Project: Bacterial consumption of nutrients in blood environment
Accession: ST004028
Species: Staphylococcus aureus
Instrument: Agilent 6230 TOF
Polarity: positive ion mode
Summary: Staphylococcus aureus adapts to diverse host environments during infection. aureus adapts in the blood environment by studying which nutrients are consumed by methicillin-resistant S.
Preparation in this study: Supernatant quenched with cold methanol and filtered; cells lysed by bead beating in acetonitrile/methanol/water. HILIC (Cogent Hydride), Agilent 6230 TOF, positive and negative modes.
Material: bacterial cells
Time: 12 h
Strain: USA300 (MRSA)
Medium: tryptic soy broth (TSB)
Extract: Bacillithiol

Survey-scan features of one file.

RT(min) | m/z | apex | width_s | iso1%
1.07 | 436.325 | 1.9e5 | 5 | -
1.07 | 944.724 | 1.3e5 | 5 | 68
1.07 | 773.497 | 1.3e5 | 4 | 44
1.07 | 1038.706 | 1.1e5 | 4 | 73
1.07 | 505.417 | 9.3e4 | 5 | 35
1.07 | 449.356 | 7.5e4 | 5 | 35
1.07 | 199.176 | 7.4e4 | 6 | -
1.07 | 310.317 | 6.1e4 | 5 | -
1.09 | 1099.637 | 6.0e5 | 5 | 73
1.09 | 851.399 | 4.2e5 | 5 | 52
1.09 | 1094.682 | 3.4e5 | 5 | 72
1.09 | 282.286 | 3.1e5 | 6 | -
1.09 | 223.100 | 2.4e5 | 5 | -
1.09 | 224.109 | 1.3e5 | 12 | -
1.09 | 217.185 | 7.3e4 | 4 | -
1.09 | 812.449 | 6.5e4 | 4 | -
1.09 | 477.451 | 5.2e4 | 7 | 39
1.11 | 415.219 | 2.2e6 | 5 | 26
1.11 | 432.246 | 2.2e6 | 6 | 28
1.11 | 437.201 | 9.8e5 | 6 | 26
1.11 | 846.447 | 3.0e5 | 4 | 54
1.11 | 399.312 | 1.0e5 | 8 | -
1.11 | 535.262 | 8.3e4 | 6 | 36
1.11 | 336.331 | 7.0e4 | 4 | -
1.11 | 341.273 | 6.9e4 | 4 | -
1.11 | 544.369 | 6.0e4 | 5 | 45
1.11 | 211.174 | 5.9e4 | 7 | -
1.11 | 495.242 | 5.4e4 | 6 | 34
1.11 | 377.330 | 5.1e4 | 5 | -
1.12 | 385.299 | 1.7e5 | 5 | 23
1.12 | 327.257 | 1.5e5 | 3 | -
1.12 | 363.317 | 1.0e5 | 5 | -
1.12 | 305.274 | 9.4e4 | 4 | -
1.12 | 488.309 | 8.7e4 | 6 | -
1.12 | 195.107 | 8.6e4 | 6 | -
1.12 | 328.291 | 5.1e4 | 17 | -
1.12 | 989.695 | 5.1e4 | 4 | -
1.14 | 371.284 | 3.5e5 | 5 | -
1.14 | 349.302 | 2.2e5 | 5 | -
1.14 | 139.111 | 1.3e5 | 4 | -
1.14 | 313.241 | 9.8e4 | 3 | -
1.14 | 443.338 | 9.7e4 | 6 | 30
1.14 | 447.136 | 8.6e4 | 4 | -
1.16 | 158.156 | 3.7e5 | 5 | -
1.16 | 429.325 | 2.1e5 | 5 | 26
1.16 | 216.200 | 1.3e5 | 5 | -
1.16 | 199.182 | 1.2e5 | 5 | -
1.16 | 366.329 | 8.7e4 | 5 | -
1.16 | 407.342 | 7.1e4 | 5 | -
1.16 | 175.103 | 5.9e4 | 9 | -
1.16 | 487.364 | 5.2e4 | 7 | -
1.16 | 209.109 | 5.2e4 | 5 | -
1.17 | 415.310 | 4.6e5 | 4 | -
1.17 | 513.143 | 2.2e5 | 4 | 25
1.17 | 249.211 | 2.0e5 | 5 | -
1.17 | 357.268 | 2.0e5 | 5 | -
1.17 | 271.194 | 1.9e5 | 5 | -
1.17 | 75.044 | 1.4e5 | 20 | -
1.17 | 393.327 | 1.3e5 | 3 | -
1.17 | 410.354 | 1.3e5 | 5 | -
1.17 | 172.173 | 1.3e5 | 5 | -
1.17 | 89.060 | 1.1e5 | 13 | -
1.17 | 335.286 | 9.9e4 | 5 | -
1.17 | 228.201 | 7.5e4 | 5 | -
1.17 | 352.315 | 7.2e4 | 4 | -
1.17 | 307.254 | 6.2e4 | 3 | -
1.17 | 545.514 | 5.1e4 | 8 | 45
1.19 | 59.051 | 6.6e6 | 20 | -
1.19 | 117.091 | 4.8e6 | 20 | -
1.19 | 119.106 | 8.4e5 | 20 | -
1.19 | 100.077 | 8.0e5 | 20 | -
1.19 | 105.090 | 4.2e5 | 20 | -
1.19 | 84.081 | 2.5e5 | 21 | 7
1.19 | 129.123 | 1.6e5 | 6 | -
1.19 | 473.351 | 1.3e5 | 5 | 29
1.19 | 147.104 | 1.1e5 | 20 | -
1.19 | 191.168 | 1.1e5 | 5 | -
1.19 | 187.172 | 9.4e4 | 5 | -
1.19 | 170.157 | 8.8e4 | 6 | -
1.19 | 69.070 | 7.6e4 | 5 | -
1.19 | 167.146 | 7.2e4 | 4 | -
1.19 | 110.097 | 5.8e4 | 4 | -
1.19 | 133.118 | 5.7e4 | 20 | -
1.19 | 468.395 | 5.2e4 | 6 | -
1.19 | 75.080 | 5.2e4 | 13 | -
1.21 | 183.082 | 1.5e6 | 9 | 7
1.21 | 204.128 | 3.6e5 | 4 | -
1.21 | 459.336 | 3.3e5 | 4 | -
1.21 | 401.294 | 2.9e5 | 5 | 21
1.21 | 241.126 | 2.8e5 | 10 | 12
1.21 | 133.087 | 1.3e5 | 20 | -
1.21 | 102.124 | 1.0e5 | 9 | -
1.21 | 396.339 | 9.8e4 | 4 | -
1.21 | 365.159 | 8.2e4 | 11 | -
1.21 | 379.310 | 6.4e4 | 5 | -
1.21 | 403.239 | 6.0e4 | 5 | -
1.22 | 145.124 | 2.8e5 | 4 | -
1.22 | 127.112 | 2.2e5 | 5 | -
1.22 | 174.117 | 1.8e5 | 4 | -
1.22 | 454.381 | 1.3e5 | 5 | 26
1.22 | 212.097 | 1.2e5 | 4 | -
1.22 | 109.101 | 9.4e4 | 8 | -
1.22 | 517.376 | 8.6e4 | 5 | -
1.22 | 512.422 | 6.0e4 | 5 | 32
1.22 | 177.151 | 5.8e4 | 12 | -
1.24 | 445.320 | 1.8e5 | 3 | -
1.24 | 503.361 | 1.6e5 | 5 | -
1.24 | 440.365 | 1.4e5 | 3 | -
1.24 | 190.111 | 1.3e5 | 4 | -
1.26 | 122.058 | 1.4e6 | 8 | 7
1.26 | 105.042 | 1.0e6 | 8 | 5
1.26 | 64.016 | 5.9e5 | 8 | 2
1.26 | 81.031 | 5.3e5 | 8 | 4
1.26 | 139.074 | 4.6e5 | 8 | 8
1.26 | 163.087 | 2.7e5 | 8 | 9
1.26 | 915.601 | 2.3e5 | 5 | 53
1.26 | 910.646 | 2.3e5 | 4 | 53
1.26 | 498.406 | 2.2e5 | 4 | -
1.26 | 180.103 | 1.8e5 | 8 | -
1.26 | 896.630 | 1.3e5 | 4 | -
1.26 | 901.586 | 1.3e5 | 4 | 51
1.26 | 924.661 | 1.1e5 | 5 | 52
1.26 | 556.447 | 8.2e4 | 4 | -
1.26 | 163.131 | 6.3e4 | 13 | -
1.26 | 887.570 | 6.0e4 | 4 | 52
1.26 | 561.404 | 5.9e4 | 4 | -
1.26 | 194.122 | 5.9e4 | 12 | -
1.26 | 192.074 | 5.9e4 | 4 | -
1.27 | 220.087 | 2.8e5 | 4 | -
1.27 | 558.427 | 1.7e5 | 3 | -
1.27 | 547.388 | 1.2e5 | 4 | -
1.27 | 489.345 | 1.1e5 | 4 | -
1.27 | 528.417 | 1.1e5 | 3 | -
1.27 | 176.096 | 1.0e5 | 5 | -
1.27 | 586.458 | 9.8e4 | 3 | -
1.27 | 621.424 | 8.5e4 | 3 | -
1.27 | 616.469 | 8.0e4 | 3 | -
1.27 | 239.112 | 7.3e4 | 8 | -
1.29 | 447.300 | 5.4e5 | 4 | 23
1.29 | 229.146 | 5.0e5 | 4 | 13
1.29 | 224.191 | 3.1e5 | 4 | -
1.29 | 442.344 | 2.9e5 | 4 | 27
1.29 | 113.096 | 2.2e5 | 7 | -
1.29 | 563.382 | 1.9e5 | 4 | -
1.29 | 207.164 | 1.5e5 | 6 | 13
1.29 | 483.360 | 1.4e5 | 4 | -
1.29 | 929.617 | 1.1e5 | 8 | 55
1.29 | 541.400 | 6.4e4 | 3 | -
1.29 | 190.075 | 5.5e4 | 5 | -
1.31 | 102.091 | 6.8e5 | 8 | 6
1.31 | 130.159 | 5.1e5 | 16 | 9
1.31 | 389.258 | 3.0e5 | 6 | 21
1.31 | 160.136 | 2.9e5 | 8 | -
1.31 | 74.096 | 2.6e5 | 12 | -
1.31 | 425.318 | 1.8e5 | 6 | -
1.31 | 143.119 | 1.2e5 | 8 | -
1.31 | 384.305 | 9.2e4 | 6 | 26
1.32 | 111.117 | 1.2e6 | 7 | -
1.32 | 129.128 | 5.8e5 | 6 | -
1.32 | 170.157 | 3.1e5 | 7 | -
1.32 | 187.173 | 2.5e5 | 7 | -
1.34 | 331.216 | 1.2e5 | 7 | -
1.39 | 647.464 | 6.7e5 | 7 | 45
1.39 | 545.514 | 8.8e4 | 7 | 46
1.45 | 353.128 | 1.3e5 | 13 | 21
1.45 | 409.191 | 8.5e4 | 14 | 25
1.47 | 471.279 | 4.8e5 | 5 | 25
1.47 | 453.268 | 2.0e5 | 5 | 24
1.47 | 493.260 | 2.0e5 | 5 | 24
1.47 | 537.541 | 5.5e4 | 12 | 37
1.49 | 513.325 | 7.8e4 | 5 | 31
1.50 | 500.385 | 2.0e5 | 4 | 28
1.50 | 483.360 | 1.8e5 | 4 | -
1.50 | 112.120 | 1.5e5 | 3 | -
1.50 | 924.661 | 1.4e5 | 4 | 54
1.50 | 132.067 | 1.3e5 | 16 | -
1.50 | 910.645 | 1.0e5 | 4 | 55
1.50 | 915.601 | 9.7e4 | 5 | 53
1.50 | 558.427 | 7.4e4 | 3 | -
1.50 | 329.215 | 6.0e4 | 3 | -
1.50 | 528.416 | 5.2e4 | 3 | -
1.50 | 152.145 | 5.1e4 | 3 | -
1.52 | 389.259 | 1.3e6 | 4 | 20
1.52 | 447.300 | 7.8e5 | 4 | -
1.52 | 251.191 | 6.6e5 | 4 | 13
1.52 | 309.234 | 5.8e5 | 4 | 17
1.52 | 425.318 | 4.2e5 | 3 | 23
1.52 | 88.075 | 4.2e5 | 4 | -
1.52 | 442.345 | 4.0e5 | 3 | 27
1.52 | 384.305 | 3.3e5 | 3 | 22
1.52 | 505.341 | 2.1e5 | 3 | 25
1.52 | 146.119 | 2.1e5 | 5 | -
1.52 | 326.261 | 2.0e5 | 4 | -
1.52 | 69.070 | 1.7e5 | 5 | -
1.52 | 929.616 | 1.4e5 | 6 | 54
1.52 | 586.458 | 9.2e4 | 3 | -
1.52 | 118.049 | 6.2e4 | 16 | -
1.54 | 331.217 | 1.2e6 | 3 | 18
1.54 | 158.084 | 7.3e5 | 5 | 8
1.54 | 273.174 | 6.4e5 | 4 | 13
1.54 | 144.067 | 5.3e5 | 4 | 8
1.54 | 216.129 | 1.1e5 | 5 | -
1.54 | 110.096 | 9.7e4 | 4 | -
1.54 | 630.483 | 7.7e4 | 4 | -
1.54 | 199.112 | 7.3e4 | 4 | -
1.54 | 356.140 | 6.5e4 | 4 | -
1.54 | 340.159 | 6.2e4 | 10 | -
1.54 | 943.631 | 6.1e4 | 8 | 60
1.55 | 130.051 | 1.2e6 | 4 | 6
1.55 | 188.096 | 8.3e5 | 5 | 11
1.55 | 215.130 | 2.2e5 | 5 | -
1.55 | 193.148 | 1.4e5 | 4 | -
1.55 | 324.124 | 1.2e5 | 5 | -
1.55 | 957.647 | 7.1e4 | 10 | 55
1.57 | 733.438 | 1.8e5 | 4 | 37
1.57 | 240.091 | 1.3e5 | 9 | -
1.57 | 239.111 | 5.4e4 | 65 | -
1.59 | 218.108 | 5.7e5 | 6 | 12
1.59 | 186.080 | 1.8e5 | 6 | -
1.59 | 148.062 | 5.7e4 | 6 | -
1.60 | 170.084 | 3.4e6 | 5 | 10
1.60 | 339.163 | 1.7e5 | 4 | -
1.60 | 705.406 | 1.1e5 | 5 | 38
1.60 | 132.102 | 9.6e4 | 22 | -
1.60 | 308.129 | 7.8e4 | 5 | -
1.60 | 228.128 | 7.6e4 | 4 | -
1.60 | 211.112 | 6.4e4 | 4 | -
1.60 | 225.094 | 5.2e4 | 4 | -
1.62 | 132.066 | 9.8e4 | 7 | -
1.62 | 215.180 | 9.2e4 | 3 | -
1.62 | 179.096 | 6.2e4 | 261 | -
1.62 | 237.164 | 5.3e4 | 5 | -
1.64 | 146.079 | 8.5e4 | 12 | -
1.65 | 104.070 | 2.5e5 | 6 | -
1.65 | 205.086 | 7.1e4 | 7 | -
1.65 | 516.250 | 5.2e4 | 97 | -
1.67 | 229.088 | 6.3e5 | 6 | 11
1.67 | 663.361 | 3.2e5 | 6 | 34
1.67 | 302.177 | 1.6e5 | 5 | 17
1.67 | 251.070 | 9.6e4 | 6 | -
1.67 | 658.405 | 7.8e4 | 6 | 34
1.67 | 292.098 | 5.9e4 | 6 | -
1.72 | 114.091 | 2.5e5 | 6 | -
1.72 | 172.136 | 8.7e4 | 6 | -
1.72 | 296.168 | 6.3e4 | 5 | 18
1.72 | 243.141 | 5.8e4 | 20 | -
1.74 | 116.071 | 3.5e5 | 6 | -
1.74 | 74.060 | 2.0e5 | 6 | -
1.74 | 102.058 | 1.8e5 | 4 | -
1.74 | 409.180 | 1.6e5 | 8 | 20
1.75 | 326.139 | 4.1e5 | 7 | 15
1.75 | 304.157 | 1.2e5 | 7 | -
1.77 | 219.103 | 1.1e5 | 8 | 12
1.77 | 629.287 | 6.9e4 | 5 | 32
1.79 | 241.086 | 1.8e5 | 6 | -
1.84 | 60.045 | 1.2e7 | 22 | 3
1.84 | 118.086 | 6.9e6 | 21 | -
1.84 | 101.071 | 1.4e6 | 23 | -
1.84 | 119.094 | 4.7e5 | 5 | -
1.84 | 120.102 | 2.7e5 | 23 | -
1.84 | 106.087 | 1.6e5 | 26 | -
1.84 | 342.123 | 1.5e5 | 7 | 16
1.84 | 148.099 | 9.0e4 | 28 | -
1.84 | 134.082 | 5.5e4 | 25 | -
1.85 | 282.113 | 7.5e4 | 7 | -
1.89 | 248.119 | 2.9e5 | 6 | 13
1.90 | 204.091 | 8.8e4 | 10 | -
1.94 | 211.074 | 1.3e5 | 7 | 11
1.94 | 189.092 | 6.7e4 | 7 | -
1.95 | 378.199 | 5.7e4 | 100 | -
1.97 | 326.139 | 2.3e5 | 8 | 15
1.97 | 88.075 | 2.1e5 | 10 | -
1.97 | 158.155 | 1.0e5 | 36 | 13
1.97 | 304.157 | 6.8e4 | 8 | -
1.97 | 133.088 | 6.7e4 | 9 | -
2.00 | 298.120 | 1.8e5 | 7 | 15
2.00 | 270.113 | 1.0e5 | 8 | -
2.02 | 86.060 | 7.5e5 | 6 | 5
2.02 | 144.104 | 2.8e5 | 6 | 10
2.02 | 173.083 | 1.5e5 | 7 | -
2.02 | 268.137 | 9.7e4 | 7 | -
2.02 | 124.039 | 9.4e4 | 7 | -
2.02 | 127.087 | 9.0e4 | 6 | -
2.07 | 61.040 | 4.0e6 | 7 | 2
2.07 | 119.083 | 3.3e6 | 6 | -
2.07 | 102.069 | 5.9e5 | 4 | 5
2.07 | 243.118 | 4.7e5 | 6 | 9
2.10 | 621.388 | 4.2e5 | 9 | 33
2.10 | 599.406 | 6.6e4 | 9 | 38
2.15 | 309.124 | 6.3e4 | 9 | 16
2.17 | 100.076 | 2.9e6 | 8 | -
2.17 | 158.121 | 7.4e5 | 8 | 10
2.17 | 282.153 | 6.2e5 | 8 | 13
2.17 | 141.103 | 3.0e5 | 7 | 9
2.17 | 199.150 | 1.9e5 | 6 | 13
2.17 | 160.135 | 1.2e5 | 67 | -
2.17 | 146.118 | 8.6e4 | 67 | -
2.17 | 276.115 | 8.5e4 | 9 | -
2.19 | 217.110 | 2.4e5 | 8 | 18
2.27 | 105.089 | 2.6e5 | 94 | -
2.27 | 282.285 | 1.5e5 | 112 | 21
2.27 | 242.127 | 5.1e4 | 84 | -
2.30 | 229.126 | 5.6e4 | 66 | -
2.32 | 117.092 | 2.9e6 | 70 | -
2.32 | 120.102 | 1.8e5 | 91 | -
2.32 | 75.044 | 8.6e4 | 70 | -
2.32 | 147.104 | 7.6e4 | 70 | -
2.32 | 394.239 | 6.6e4 | 8 | 23
2.32 | 243.140 | 6.6e4 | 49 | -
2.32 | 143.119 | 5.4e4 | 70 | -
2.37 | 59.053 | 4.0e6 | 106 | -
2.37 | 102.090 | 2.2e5 | 52 | -
2.39 | 183.082 | 1.8e6 | 87 | 7
2.44 | 241.125 | 3.3e5 | 88 | -
2.44 | 146.064 | 2.6e5 | 8 | -
2.44 | 84.081 | 1.6e5 | 70 | 8
2.45 | 224.110 | 1.5e5 | 87 | -
2.45 | 261.136 | 7.4e4 | 11 | 15
2.45 | 155.049 | 5.3e4 | 85 | -
2.47 | 89.061 | 6.5e4 | 69 | -
2.50 | 133.087 | 7.4e4 | 56 | -
2.54 | 365.157 | 1.3e5 | 66 | 17
2.55 | 349.146 | 7.3e4 | 99 | -
2.60 | 551.509 | 6.9e4 | 49 | -
2.65 | 227.181 | 9.6e4 | 9 | -
2.65 | 249.163 | 5.8e4 | 9 | -
2.74 | 305.165 | 6.1e4 | 14 | -
2.77 | 79.021 | 1.2e5 | 10 | -
2.79 | 222.102 | 6.5e5 | 10 | 10
2.79 | 465.176 | 3.2e5 | 8 | 18
2.79 | 244.085 | 1.8e5 | 10 | -
2.79 | 204.091 | 1.2e5 | 11 | -
2.79 | 285.112 | 1.2e5 | 11 | 13
2.79 | 302.127 | 7.6e4 | 11 | -
2.79 | 745.501 | 6.5e4 | 62 | 43
2.97 | 284.106 | 8.5e4 | 10 | -
2.99 | 394.178 | 1.5e5 | 10 | 20
3.04 | 123.056 | 3.1e6 | 7 | -
3.04 | 311.140 | 7.1e5 | 8 | 14
3.04 | 164.085 | 5.3e5 | 7 | -
3.04 | 305.135 | 3.1e5 | 7 | -
3.04 | 181.101 | 2.9e5 | 7 | -
3.04 | 124.086 | 2.6e5 | 110 | -
3.05 | 289.157 | 2.0e5 | 8 | 14
3.05 | 599.281 | 7.3e4 | 7 | 26
3.05 | 349.143 | 6.7e4 | 13 | -
3.05 | 194.122 | 5.8e4 | 188 | -
3.09 | 349.185 | 5.6e4 | 13 | 20
3.17 | 365.159 | 7.6e4 | 28 | 17
3.22 | 349.145 | 6.3e4 | 64 | -
3.54 | 384.159 | 7.2e4 | 235 | -
3.69 | 259.110 | 1.2e5 | 11 | 14
3.69 | 847.552 | 6.0e4 | 13 | 49
3.74 | 383.154 | 3.1e5 | 236 | -
3.79 | 399.314 | 5.2e4 | 234 | 26
3.95 | 263.108 | 9.7e4 | 121 | -
3.99 | 568.463 | 8.7e4 | 13 | 38
3.99 | 554.447 | 6.4e4 | 12 | 36
4.00 | 246.093 | 1.5e5 | 116 | -
4.05 | 205.065 | 1.6e5 | 120 | -
4.10 | 540.432 | 1.5e5 | 12 | 34
4.25 | 151.088 | 9.7e4 | 9 | -
4.30 | 256.174 | 1.1e5 | 127 | -
4.39 | 204.093 | 9.1e4 | 9 | -
4.40 | 282.126 | 1.5e5 | 11 | -
4.42 | 298.104 | 2.6e5 | 9 | 16
4.42 | 453.350 | 5.3e4 | 10 | 34
4.44 | 475.333 | 9.2e5 | 10 | 27
4.50 | 468.448 | 4.9e5 | 15 | 30
4.55 | 516.250 | 8.0e4 | 69 | -
4.62 | 440.417 | 7.3e5 | 14 | 30
4.67 | 106.045 | 1.9e5 | 113 | -
4.67 | 393.253 | 6.2e4 | 9 | 31
4.70 | 65.019 | 5.3e4 | 114 | -
4.72 | 180.103 | 5.8e5 | 116 | -
4.72 | 197.119 | 1.1e5 | 114 | -
4.74 | 115.122 | 9.9e4 | 204 | -
4.75 | 102.127 | 2.3e5 | 117 | -
4.77 | 415.049 | 6.9e4 | 82 | -
4.79 | 105.042 | 3.5e6 | 116 | -
4.79 | 64.016 | 2.0e6 | 116 | -
4.79 | 74.097 | 1.3e6 | 197 | -
4.79 | 90.976 | 6.1e4 | 65 | -
4.80 | 122.058 | 4.6e6 | 116 | -
4.80 | 81.031 | 1.8e6 | 116 | -
4.80 | 139.075 | 1.5e6 | 116 | -
4.80 | 342.271 | 7.2e4 | 16 | 22
4.84 | 328.292 | 8.9e4 | 42 | 23
4.85 | 146.071 | 4.1e5 | 116 | 8
4.90 | 163.087 | 8.6e5 | 117 | -
4.90 | 82.034 | 7.1e4 | 114 | -
4.95 | 140.078 | 1.2e5 | 116 | -
4.97 | 214.258 | 9.6e4 | 15 | 16
5.05 | 75.098 | 6.7e4 | 199 | -
5.07 | 186.225 | 1.3e5 | 13 | 13
5.10 | 268.110 | 2.5e5 | 9 | 15
5.10 | 132.138 | 6.2e4 | 202 | -
5.14 | 274.280 | 8.0e4 | 13 | 17
5.15 | 174.042 | 1.9e5 | 9 | 7
5.15 | 152.063 | 1.3e5 | 9 | 8
